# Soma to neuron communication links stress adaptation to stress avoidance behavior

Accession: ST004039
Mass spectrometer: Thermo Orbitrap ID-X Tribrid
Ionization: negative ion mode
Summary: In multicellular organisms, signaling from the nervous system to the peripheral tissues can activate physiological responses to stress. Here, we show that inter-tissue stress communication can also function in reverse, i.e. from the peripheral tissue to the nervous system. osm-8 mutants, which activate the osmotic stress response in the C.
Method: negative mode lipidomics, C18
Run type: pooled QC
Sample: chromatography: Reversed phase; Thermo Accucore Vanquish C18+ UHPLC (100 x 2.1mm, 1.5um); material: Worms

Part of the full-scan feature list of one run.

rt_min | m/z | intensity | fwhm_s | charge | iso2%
15.16 | 832.5465 | 3.1e5 | 6 | 1 | -
15.16 | 851.6705 | 1.1e5 | 15 | - | -
15.16 | 896.6369 | 8.8e4 | 6 | - | -
15.16 | 395.3889 | 7.7e4 | 6 | - | -
15.16 | 443.1918 | 7.3e4 | 177 | - | -
15.16 | 360.1740 | 5.9e4 | 137 | - | -
15.19 | 774.5647 | 6.7e4 | 6 | - | -
15.19 | 551.2705 | 4.6e4 | 61 | - | -
15.19 | 587.3067 | 4.5e4 | 35 | - | -
15.21 | 637.5043 | 2.5e5 | 8 | 1 | -
15.21 | 780.5538 | 2.3e5 | 8 | 1 | 18
15.21 | 691.5642 | 2.3e5 | 6 | 1 | -
15.21 | 815.5700 | 2.0e5 | 6 | - | -
15.21 | 681.5666 | 1.7e5 | 6 | - | -
15.21 | 777.6237 | 1.1e5 | 6 | - | -
15.21 | 329.1968 | 1.1e5 | 123 | - | -
15.21 | 769.5800 | 7.1e4 | 6 | - | -
15.21 | 397.2955 | 6.5e4 | 26 | - | -
15.21 | 535.3120 | 6.4e4 | 55 | - | -
15.21 | 467.3737 | 5.6e4 | 99 | - | -
15.21 | 409.3319 | 4.8e4 | 15 | - | -
15.24 | 815.5435 | 1.5e5 | 9 | - | -
15.24 | 517.3014 | 1.2e5 | 87 | - | -
15.24 | 802.5955 | 1.0e5 | 8 | - | -
15.24 | 491.2857 | 7.7e4 | 119 | - | -
15.24 | 677.5305 | 7.2e4 | 11 | - | -
15.24 | 383.1706 | 7.0e4 | 193 | - | -
15.24 | 549.2914 | 6.7e4 | 53 | - | -
15.24 | 475.2907 | 6.7e4 | 88 | - | -
15.24 | 305.1240 | 6.2e4 | 244 | - | -
15.24 | 513.2701 | 5.6e4 | 75 | - | -
15.24 | 743.6046 | 5.4e4 | 6 | - | -
15.24 | 257.2120 | 5.3e4 | 43 | - | -
15.24 | 345.1187 | 4.4e4 | 37 | - | -
15.24 | 257.0665 | 4.2e4 | 24 | - | -
15.26 | 764.5588 | 3.7e5 | 11 | 1 | -
15.26 | 929.6560 | 2.8e5 | 15 | 1 | 22
15.26 | 814.5954 | 2.3e5 | 9 | 1 | -
15.26 | 704.5097 | 1.3e5 | 6 | - | -
15.26 | 299.2225 | 9.5e4 | 68 | - | -
15.26 | 346.1584 | 7.0e4 | 97 | - | -
15.26 | 573.2913 | 6.5e4 | 21 | - | -
15.26 | 507.2442 | 6.2e4 | 55 | - | -
15.26 | 545.2599 | 5.7e4 | 117 | - | -
15.26 | 292.0248 | 4.6e4 | 43 | - | -
15.26 | 420.2315 | 4.5e4 | 67 | - | -
15.26 | 383.3162 | 4.4e4 | 15 | - | -
15.29 | 613.4864 | 4.0e5 | 6 | 1 | -
15.29 | 820.6063 | 2.2e5 | 9 | 1 | -
15.29 | 838.5566 | 1.7e5 | 14 | 1 | -
15.29 | 833.6096 | 1.3e5 | 8 | - | -
15.29 | 325.2018 | 8.6e4 | 158 | - | -
15.29 | 448.2266 | 6.6e4 | 17 | - | -
15.29 | 427.2696 | 6.4e4 | 123 | - | -
15.29 | 404.2003 | 5.8e4 | 64 | - | -
15.29 | 425.2904 | 5.5e4 | 46 | - | -
15.29 | 823.6090 | 5.0e4 | 8 | - | -
15.29 | 573.3276 | 4.8e4 | 44 | - | -
15.29 | 543.2807 | 4.7e4 | 43 | - | -
15.31 | 310.2022 | 1.1e5 | 56 | - | -
15.31 | 1489.1029 | 8.7e4 | 6 | - | -
15.31 | 487.2180 | 7.1e4 | 64 | - | -
15.31 | 499.2908 | 5.1e4 | 32 | - | -
15.31 | 455.3738 | 4.9e4 | 27 | - | -
15.31 | 371.1343 | 4.6e4 | 9 | - | -
15.34 | 908.6373 | 1.5e5 | 8 | 1 | -
15.34 | 812.5415 | 1.5e5 | 9 | - | -
15.34 | 519.2807 | 1.4e5 | 90 | - | -
15.34 | 850.6285 | 9.6e4 | 12 | 1 | -
15.34 | 515.2856 | 8.7e4 | 20 | - | -
15.34 | 457.3166 | 6.6e4 | 30 | - | -
15.34 | 415.1604 | 5.6e4 | 23 | - | -
15.34 | 429.1762 | 5.6e4 | 64 | - | -
15.34 | 455.2646 | 5.5e4 | 128 | - | -
15.34 | 603.3018 | 5.3e4 | 14 | - | -
15.34 | 455.3010 | 5.1e4 | 21 | - | -
15.34 | 367.1758 | 4.8e4 | 14 | - | -
15.34 | 446.2472 | 4.3e4 | 6 | - | -
15.34 | 605.3176 | 4.2e4 | 27 | - | -
15.36 | 859.6499 | 1.2e5 | 8 | - | -
15.36 | 563.3069 | 5.2e4 | 41 | - | -
15.36 | 369.2278 | 5.0e4 | 102 | - | -
15.36 | 416.2367 | 5.0e4 | 64 | - | -
15.36 | 331.2124 | 4.9e4 | 72 | - | -
15.36 | 476.2578 | 4.8e4 | 40 | - | -
15.39 | 713.5356 | 3.9e5 | 9 | - | -
15.39 | 887.6815 | 1.9e5 | 6 | 1 | -
15.39 | 928.6250 | 1.4e5 | 9 | - | -
15.39 | 280.2361 | 6.4e4 | 548 | - | -
15.39 | 359.2435 | 5.6e4 | 40 | - | -
15.39 | 388.2053 | 5.6e4 | 117 | - | -
15.41 | 624.5567 | 2.5e5 | 8 | - | -
15.41 | 772.5857 | 1.0e5 | 9 | - | -
15.41 | 784.5466 | 7.9e4 | 8 | - | -
15.41 | 519.3171 | 6.1e4 | 122 | - | -
15.41 | 295.1185 | 5.7e4 | 107 | - | -
15.41 | 349.1864 | 4.3e4 | 23 | - | -
15.44 | 559.2757 | 5.1e4 | 49 | - | -
15.46 | 768.5539 | 3.9e5 | 8 | 1 | -
15.46 | 789.5392 | 9.5e4 | 8 | - | -
